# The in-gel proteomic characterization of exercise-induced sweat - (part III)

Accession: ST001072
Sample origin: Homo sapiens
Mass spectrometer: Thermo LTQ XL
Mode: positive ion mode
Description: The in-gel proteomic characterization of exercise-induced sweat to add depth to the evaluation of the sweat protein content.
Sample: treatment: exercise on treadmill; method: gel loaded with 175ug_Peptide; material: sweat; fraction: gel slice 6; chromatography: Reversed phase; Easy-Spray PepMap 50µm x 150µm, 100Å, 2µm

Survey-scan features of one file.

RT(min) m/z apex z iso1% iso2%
45.21 1116.382 2.6e5 - - -
45.21 1116.782 1.3e5 - - -
45.21 842.510 1.1e5 1 27 -
45.21 1115.581 7.3e4 - - -
45.21 1016.542 6.5e4 2 115 -
45.21 788.452 5.8e4 - - -
45.21 955.595 5.5e4 1 34 -
45.36 1474.237 6.6e4 - - -
45.66 1112.382 6.7e5 - - -
45.66 1109.980 2.4e5 1 15 -
45.66 1110.181 2.1e5 - - -
45.66 1391.228 2.1e5 - - -
45.66 1110.381 1.9e5 - - -
45.66 1107.378 1.9e5 - - -
45.66 1107.580 1.7e5 - - -
45.66 927.487 1.7e5 3 94 -
45.66 1109.579 1.5e5 - - -
45.66 924.817 1.3e5 - - -
45.66 1107.176 1.3e5 - - -
45.66 1139.595 1.1e5 - - -
45.66 1391.479 1.1e5 - - -
45.66 636.346 1.1e5 - - -
45.66 439.722 9.5e4 - - -
45.66 1106.978 9.2e4 - - -
45.66 925.152 9.2e4 - - -
45.66 1110.231 8.7e4 1 67 -
45.66 1116.984 7.9e4 - - -
45.66 480.220 7.5e4 - - -
45.66 589.296 7.2e4 2 42 -
45.66 359.171 6.6e4 - - -
45.66 1138.242 6.1e4 - - -
45.66 413.251 6.0e4 - - -
45.66 1106.775 5.9e4 1 102 -
45.66 1137.680 5.8e4 - - -
45.66 1182.275 5.8e4 - - -
45.66 1117.181 5.6e4 - - -
45.66 438.173 5.1e4 - - -
45.81 1112.983 2.9e6 1 8 -
45.81 1112.783 2.6e6 1 18 -
45.81 1113.184 2.5e6 - - -
45.81 1112.583 1.9e6 1 57 2
45.81 878.437 1.8e6 1 45 8
45.81 1113.384 1.6e6 - - -
45.81 779.369 1.3e6 1 32 5
45.81 779.953 6.9e5 - - -
45.81 991.522 5.9e5 1 44 12
45.81 1110.586 5.6e5 2 79 -
45.81 1143.098 5.4e5 1 20 -
45.81 1110.838 5.3e5 - - -
45.81 1008.544 5.2e5 2 103 -
45.81 551.257 4.7e5 1 23 -
45.81 1142.847 4.1e5 2 127 -
45.81 1201.691 3.6e5 1 52 21
45.81 1045.565 3.5e5 1 51 16
45.81 1111.339 3.2e5 - - -
45.81 1143.599 3.1e5 - - -
45.81 932.480 3.1e5 1 38 -
45.81 664.341 3.0e5 1 27 -
45.81 437.214 2.6e5 1 21 -
45.81 1120.564 2.6e5 1 74 17
45.81 758.416 2.6e5 1 30 -
45.81 836.496 2.2e5 - - -
45.81 1314.775 1.9e5 1 57 -
45.81 1177.585 1.8e5 1 69 22
45.81 1142.596 1.8e5 - - -
45.81 850.442 1.7e5 1 35 -
45.81 1110.337 1.7e5 - - -
45.81 409.220 1.6e5 - - -
45.81 666.284 1.6e5 1 29 -
45.81 1096.582 1.4e5 1 14 -
45.81 714.433 1.4e5 2 96 -
45.81 845.448 1.4e5 1 40 -
45.81 1035.811 1.4e5 - - -
45.81 590.326 1.3e5 - - -
45.81 1010.048 1.2e5 - - -
45.81 1143.912 1.1e5 3 200 -
45.81 1096.332 1.1e5 2 108 -
45.81 1427.859 1.1e5 1 75 -
45.81 1110.898 1.1e5 - - -
45.81 390.188 1.0e5 - - -
45.81 1067.821 1.0e5 - - -
45.81 1201.145 9.9e4 - - -
45.81 657.891 9.8e4 2 66 -
45.81 560.785 9.7e4 2 66 -
45.81 927.319 9.6e4 3 246 -
45.81 1003.546 9.3e4 - - -
45.81 1291.630 9.2e4 1 59 -
45.81 661.363 9.0e4 - - -
45.81 1138.342 8.8e4 2 195 -
45.81 458.188 8.5e4 - - -
45.81 496.264 8.4e4 - - -
45.81 710.839 8.0e4 2 61 -
45.81 523.262 8.0e4 - - -
45.81 526.335 7.9e4 - - -
45.81 1036.311 7.8e4 - - -
45.81 489.278 7.3e4 - - -
45.81 1420.672 7.2e4 1 71 -
45.81 1115.608 6.5e4 - - -
45.81 765.353 6.1e4 - - -
45.81 429.173 5.9e4 - - -
45.81 430.157 5.7e4 - - -
45.81 646.318 5.5e4 - - -
45.81 639.419 5.4e4 - - -
45.81 1109.179 5.4e4 - - -
45.81 1343.706 5.3e4 2 104 -
45.81 376.194 5.1e4 - - -
45.81 1220.283 5.0e4 3 169 -
46.10 1118.583 6.9e4 - - -
46.26 1118.381 8.1e4 - - -
46.41 1251.296 6.8e4 3 121 -
47.03 1119.581 5.8e4 - - -
47.19 741.437 1.5e5 1 32 -
47.19 1119.180 1.0e5 - - -
47.19 1118.980 8.6e4 1 41 -
47.34 1140.096 6.4e4 2 134 -
47.65 1118.781 8.2e4 - - -
47.65 1119.381 7.2e4 - - -
47.80 1037.542 2.7e5 1 59 16
47.80 406.197 1.0e5 - - -
47.80 1324.691 9.6e4 1 63 -
50.13 357.250 6.6e4 - - -
56.14 1656.518 9.3e4 - - -
56.14 1656.269 7.1e4 - - -
56.14 1657.019 5.2e4 - - -
56.91 429.261 2.8e5 1 27 -
56.91 353.248 2.5e5 1 22 -
56.91 424.306 1.4e5 1 23 -
56.91 371.258 1.0e5 1 19 -
56.91 389.269 7.9e4 1 16 -
57.82 799.378 9.2e4 1 26 -
57.97 1069.528 1.5e5 1 53 14
57.97 939.162 1.4e5 3 128 -
57.97 1168.597 9.9e4 1 56 15
57.97 1236.635 5.8e4 1 54 -
57.97 1364.693 5.4e4 1 71 27
57.97 998.491 5.0e4 1 45 -
58.13 842.510 2.8e5 1 30 7
58.13 955.594 1.1e5 1 45 -
58.13 771.473 1.1e5 1 33 -
58.13 1037.543 7.8e4 1 47 -
58.13 1083.653 7.0e4 1 57 -
58.28 422.290 1.2e5 - - -
58.42 373.274 7.5e6 - - -
58.42 371.259 1.2e5 1 29 -
59.34 625.392 5.8e4 1 35 -
59.34 669.418 5.2e4 1 36 -
59.34 581.365 5.0e4 - - -
60.81 1069.529 1.2e5 1 49 13
60.81 1168.598 9.4e4 1 56 23
60.81 944.494 6.4e4 3 150 -
60.97 798.375 1.5e5 1 33 7
60.97 669.332 1.3e5 1 24 -
60.97 897.444 6.6e4 1 41 9
